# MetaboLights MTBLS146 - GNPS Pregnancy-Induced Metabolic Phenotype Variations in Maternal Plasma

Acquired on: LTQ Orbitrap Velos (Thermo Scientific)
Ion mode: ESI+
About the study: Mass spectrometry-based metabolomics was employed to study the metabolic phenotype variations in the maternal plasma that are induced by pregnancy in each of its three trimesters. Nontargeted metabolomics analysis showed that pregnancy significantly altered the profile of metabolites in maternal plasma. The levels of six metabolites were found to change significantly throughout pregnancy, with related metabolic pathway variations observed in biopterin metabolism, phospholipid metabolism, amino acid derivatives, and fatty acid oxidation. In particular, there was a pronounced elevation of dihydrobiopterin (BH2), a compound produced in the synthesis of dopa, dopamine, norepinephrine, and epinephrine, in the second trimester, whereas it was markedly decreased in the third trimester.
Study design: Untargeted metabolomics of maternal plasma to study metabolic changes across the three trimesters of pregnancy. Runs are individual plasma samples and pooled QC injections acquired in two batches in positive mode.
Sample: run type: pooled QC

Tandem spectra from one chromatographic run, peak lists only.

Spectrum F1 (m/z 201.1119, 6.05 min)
101.1317	35
111.1121	302
129.0803	991
147.0511	67
155.1110	29
156.8766	32
165.1768	27
169.0061	62
173.0982	24
183.1077	999

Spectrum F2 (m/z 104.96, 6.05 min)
58.0197	131
58.9912	16
61.0630	19
75.0302	17
76.0954	16
77.0823	25
86.0911	129
86.9972	999
88.0155	15

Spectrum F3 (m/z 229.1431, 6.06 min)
101.0680	26
111.0679	63
129.0788	344
141.1002	46
142.0824	57
147.0600	422
193.0736	115
196.9795	29
201.0414	24
211.1034	999

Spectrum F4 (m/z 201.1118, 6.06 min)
101.0902	38
111.1086	305
129.0533	937
147.0733	75
155.0296	26
157.0743	35
165.1228	27
169.0119	81
173.1466	27
183.0884	999

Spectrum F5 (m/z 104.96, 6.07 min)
58.0489	162
69.0647	18
72.0854	16
73.1000	122
75.1049	21
77.0209	18
86.0586	128
86.9789	999
88.0340	20
89.0602	60

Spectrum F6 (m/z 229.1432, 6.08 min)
83.0744	49
111.0989	64
129.0580	351
141.1313	45
142.0950	55
147.0638	396
193.1165	124
197.0380	28
211.1158	999
211.7576	45

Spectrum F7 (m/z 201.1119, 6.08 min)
101.0976	42
111.1012	278
129.0483	975
147.0315	69
155.0045	27
157.0006	41
165.0836	28
168.9732	65
173.0579	25
183.0810	999

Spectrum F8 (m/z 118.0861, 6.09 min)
58.0511	38
72.0979	999
73.0049	39
74.9376	282
88.9608	308
90.0962	31
91.1159	41
99.0517	25
100.0536	160
100.9544	201

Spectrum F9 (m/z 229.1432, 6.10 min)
83.1019	47
111.1045	56
129.0721	338
141.0927	38
142.0905	40
147.0625	422
184.9979	23
193.1102	117
201.0525	23
211.1494	999

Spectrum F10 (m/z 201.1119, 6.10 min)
101.1036	41
111.0636	303
129.0691	999
147.0540	77
155.0620	27
157.0782	40
165.1517	24
169.0110	77
173.0766	23
183.0863	991

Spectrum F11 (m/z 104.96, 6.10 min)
58.0674	117
62.0534	11
69.0466	15
73.0384	165
75.0560	19
76.1030	23
77.0614	32
86.9937	999
88.0732	16
89.0168	47

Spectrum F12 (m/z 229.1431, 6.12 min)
83.0972	47
111.0341	64
129.0742	351
141.1369	36
142.1787	42
147.0540	410
183.1401	23
193.0920	112
196.9968	26
211.1050	999

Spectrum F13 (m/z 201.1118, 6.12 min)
101.1154	42
111.1070	293
129.0701	976
147.0418	59
155.0496	24
156.9976	33
165.0415	23
169.0102	74
173.0737	25
183.0810	999

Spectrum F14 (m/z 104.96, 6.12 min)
62.0432	18
73.0440	104
75.0655	22
77.0774	28
86.1085	97
87.0240	999
88.1214	17
91.0588	14

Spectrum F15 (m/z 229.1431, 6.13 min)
83.1154	41
101.0980	30
111.0773	58
129.0361	326
141.1572	36
142.1173	44
147.0525	416
193.1015	123
196.9851	24
211.1068	999

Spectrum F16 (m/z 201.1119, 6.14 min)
101.1082	41
111.0944	278
129.0925	990
147.0984	70
155.0432	26
157.0303	28
165.1265	26
169.0170	62
173.1695	23
183.0949	999

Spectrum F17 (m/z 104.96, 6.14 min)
58.0569	122
59.0735	20
75.0746	27
76.0241	13
77.0981	38
86.0702	113
86.9721	999
88.0332	17
89.0315	47

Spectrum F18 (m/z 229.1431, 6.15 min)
101.1233	36
111.1155	60
129.1000	337
141.1499	48
142.1452	42
147.0957	452
183.0188	25
185.0398	27
193.1251	132
211.1807	999

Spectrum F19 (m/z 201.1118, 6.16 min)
111.1097	287
129.0876	967
147.0627	69
153.1707	17
155.0573	23
157.0259	34
165.0795	30
169.0215	71
173.0620	23
183.1393	999

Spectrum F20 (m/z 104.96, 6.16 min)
58.0789	107
61.0171	14
73.0258	129
75.0147	25
77.0457	35
85.0995	14
86.1144	95
87.0262	999
88.0553	16

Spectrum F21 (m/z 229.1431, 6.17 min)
101.1203	26
111.0642	57
129.0774	310
141.0630	42
142.1252	45
147.0630	392
185.0161	21
193.1038	107
196.9999	23
211.1153	999

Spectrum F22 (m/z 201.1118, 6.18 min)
111.1073	287
129.0630	934
147.0891	75
153.0643	22
155.0156	24
157.0157	36
165.1090	29
169.0217	65
173.1228	21
183.0758	999

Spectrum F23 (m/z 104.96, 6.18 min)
58.0721	143
73.0474	123
75.0892	13
76.1098	21
77.0802	25
79.0734	11
87.0335	999
88.0569	17
89.1085	26
91.0958	13

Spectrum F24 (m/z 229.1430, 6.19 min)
83.0778	45
111.0782	57
129.0468	330
141.0860	56
142.0804	44
147.0540	402
183.0250	24
193.0936	121
196.9783	22
211.1262	999

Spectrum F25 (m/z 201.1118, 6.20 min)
101.0921	39
111.0926	273
129.0863	948
147.0614	62
155.0167	28
157.0938	35
165.0876	27
169.0896	74
173.1376	28
183.0988	999

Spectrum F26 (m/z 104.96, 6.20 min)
58.0498	102
62.0699	18
69.0832	21
73.0414	137
74.0685	16
75.0551	17
76.0823	20
77.0309	28
87.0031	999
89.1192	42

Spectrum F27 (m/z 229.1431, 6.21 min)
83.1174	47
111.0561	71
129.0693	314
141.0767	40
142.1071	49
147.0606	420
185.0014	23
193.1191	106
197.0462	28
211.1182	999

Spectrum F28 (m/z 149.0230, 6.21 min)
79.0759	14
93.1069	58
105.0517	45
106.1383	13
107.1471	94
117.0316	111
119.0925	35
121.0533	999
121.9696	16
132.1172	13

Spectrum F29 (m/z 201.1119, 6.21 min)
101.0932	46
111.1089	286
129.0866	999
147.1452	77
155.0764	27
156.9768	29
165.0976	29
169.0337	72
173.1071	32
183.0957	993

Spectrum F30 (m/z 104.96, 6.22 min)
58.0155	145
59.0312	15
60.9840	24
75.0660	36
76.0473	12
77.0217	38
86.0733	103
87.0049	999
88.0900	13
89.0890	46

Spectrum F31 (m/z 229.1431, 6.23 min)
101.0682	30
111.0855	69
129.0649	367
141.0609	44
142.0917	47
147.0531	442
182.9145	27
193.1170	120
196.9662	27
211.1059	999

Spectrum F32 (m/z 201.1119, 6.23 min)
101.1079	40
111.0918	289
129.0600	999
147.0523	68
155.0151	31
156.9911	41
165.1853	23
169.0197	78
173.1035	34
183.0612	995

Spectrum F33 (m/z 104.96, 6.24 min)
58.0363	140
61.0683	19
73.0234	121
75.0378	22
76.1061	17
77.0902	24
84.9618	15
86.0975	111
86.9940	999
89.0146	42

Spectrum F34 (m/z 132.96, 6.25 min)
87.0533	114
88.0891	35
89.0079	999
89.9972	25
91.1057	23
101.0055	40
115.0074	103
116.1320	11

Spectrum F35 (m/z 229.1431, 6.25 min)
83.1044	50
111.0390	66
129.0385	361
141.1837	41
142.1281	46
147.0266	441
193.0783	121
196.9318	34
211.1031	999
211.7793	35

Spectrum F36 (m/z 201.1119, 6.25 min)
111.1083	285
129.0766	939
147.0748	68
153.1920	17
155.0721	29
157.0379	23
165.1053	26
169.1358	67
173.1102	20
183.1172	999

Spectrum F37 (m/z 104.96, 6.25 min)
61.0366	20
62.0577	16
73.0357	134
75.0667	17
86.0850	138
86.9869	999
88.1065	24
89.1257	43

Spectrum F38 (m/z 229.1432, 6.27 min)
71.0840	17
111.1001	63
129.1143	370
141.1718	47
142.1800	35
147.1254	410
185.1077	17
193.1698	113
197.0430	29
211.1479	999

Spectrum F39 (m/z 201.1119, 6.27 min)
101.1237	40
111.0906	286
129.0591	917
147.0612	73
155.0644	20
157.0107	33
165.0356	30
168.9820	66
173.0638	23
183.0807	999

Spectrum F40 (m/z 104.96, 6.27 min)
58.0601	145
59.0842	20
61.0764	18
73.0653	104
75.0550	19
77.0220	29
86.0555	128
87.0047	999
88.0407	17
91.0815	12

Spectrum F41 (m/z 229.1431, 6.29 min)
101.1059	27
111.0640	75
129.0447	352
141.1032	35
142.0931	41
147.0520	458
193.1118	128
197.0608	25
201.0144	18
211.0918	999

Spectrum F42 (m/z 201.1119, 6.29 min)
101.1160	41
111.0696	294
129.0623	919
147.0652	68
153.0810	23
155.1150	33
156.9778	33
165.1608	27
169.0086	67
183.0912	999

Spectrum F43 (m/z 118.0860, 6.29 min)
73.0247	155
74.9863	859
76.0982	48
87.0090	126
88.0462	51
88.9770	999
91.0560	232
99.0418	56
100.0873	448
100.9613	570

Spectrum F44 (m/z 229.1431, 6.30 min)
101.1280	29
111.1365	70
129.0984	337
141.1422	44
142.1407	41
147.1038	398
182.9994	26
193.1539	130
211.1699	999
211.8344	30

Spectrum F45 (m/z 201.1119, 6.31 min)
101.0919	43
111.1163	289
129.1106	996
147.0655	60
155.0734	24
157.0326	36
165.0739	27
169.0306	68
173.0816	20
183.0905	999

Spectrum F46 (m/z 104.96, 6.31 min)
59.0604	13
61.0634	28
72.0276	13
73.0698	115
75.0313	20
77.0804	28
86.0991	112
87.0019	999
88.0811	19
89.1156	24

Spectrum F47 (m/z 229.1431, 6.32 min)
71.0911	16
111.0500	59
129.0515	346
141.0657	52
142.0847	48
147.0680	418
183.0588	18
193.1005	113
197.0790	30
211.1441	999

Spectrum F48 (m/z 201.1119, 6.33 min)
101.1053	41
111.0596	315
129.0569	966
147.0527	64
153.1593	21
155.0451	33
157.0455	25
165.0760	28
168.9962	52
183.0997	999

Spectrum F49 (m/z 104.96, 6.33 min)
58.0543	165
61.0552	17
73.0024	126
75.0517	22
77.0768	30
86.0832	119
87.0076	999
88.0436	22
89.0952	22

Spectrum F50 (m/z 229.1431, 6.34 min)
83.0546	38
101.0832	26
111.0526	66
129.0450	370
141.1119	44
142.0748	37
147.0485	437
193.0760	108
196.9890	20
211.0772	999

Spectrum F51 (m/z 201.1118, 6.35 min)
101.1232	45
111.0836	289
129.0685	955
147.0725	62
153.1751	28
155.0198	33
157.0140	31
165.0308	25
168.9950	66
183.0720	999

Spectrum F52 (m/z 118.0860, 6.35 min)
59.0906	44
72.0748	999
73.0070	50
74.9751	328
87.1169	27
88.9626	334
90.1143	30
91.1150	56
100.0649	186
100.9811	183

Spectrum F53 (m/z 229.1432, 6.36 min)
101.1299	20
129.1237	371
141.1325	30
142.1669	42
147.0798	408
183.0451	24
193.1298	129
197.0193	22
201.0691	26
211.1390	999

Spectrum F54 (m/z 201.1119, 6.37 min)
101.1137	38
111.0947	314
129.0593	958
147.0782	74
153.1515	21
155.0107	26
157.0005	33
165.1072	25
169.0165	71
183.0838	999

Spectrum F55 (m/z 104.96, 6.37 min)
58.0138	119
61.9620	16
73.0758	135
74.9720	17
77.0107	47
85.0196	17
86.9803	999
88.0310	20
89.0626	47
91.0106	17

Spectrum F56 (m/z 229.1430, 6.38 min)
83.1188	42
88.1185	20
111.0955	67
129.0943	360
141.1539	45
142.1536	29
147.0912	406
184.9687	23
193.1502	109
211.1488	999

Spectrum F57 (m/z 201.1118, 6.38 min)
111.0983	290
129.0997	994
147.1013	70
153.0985	21
155.0211	36
157.1273	38
165.1975	34
169.0291	74
173.1466	31
183.0509	999

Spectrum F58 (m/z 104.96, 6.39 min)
58.0608	150
74.0979	10
75.0735	20
76.0691	14
86.9939	999

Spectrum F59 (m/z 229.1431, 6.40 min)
101.0847	23
111.1012	69
129.0513	376
141.1129	41
142.1562	34
147.0596	387
183.0423	17
193.0795	106
197.0348	21
211.1176	999

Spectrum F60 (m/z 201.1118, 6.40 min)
101.1049	38
111.0768	295
129.0834	940
147.0713	69
153.1598	22
155.0614	25
156.9803	38
165.1965	27
169.0233	65
183.1098	999
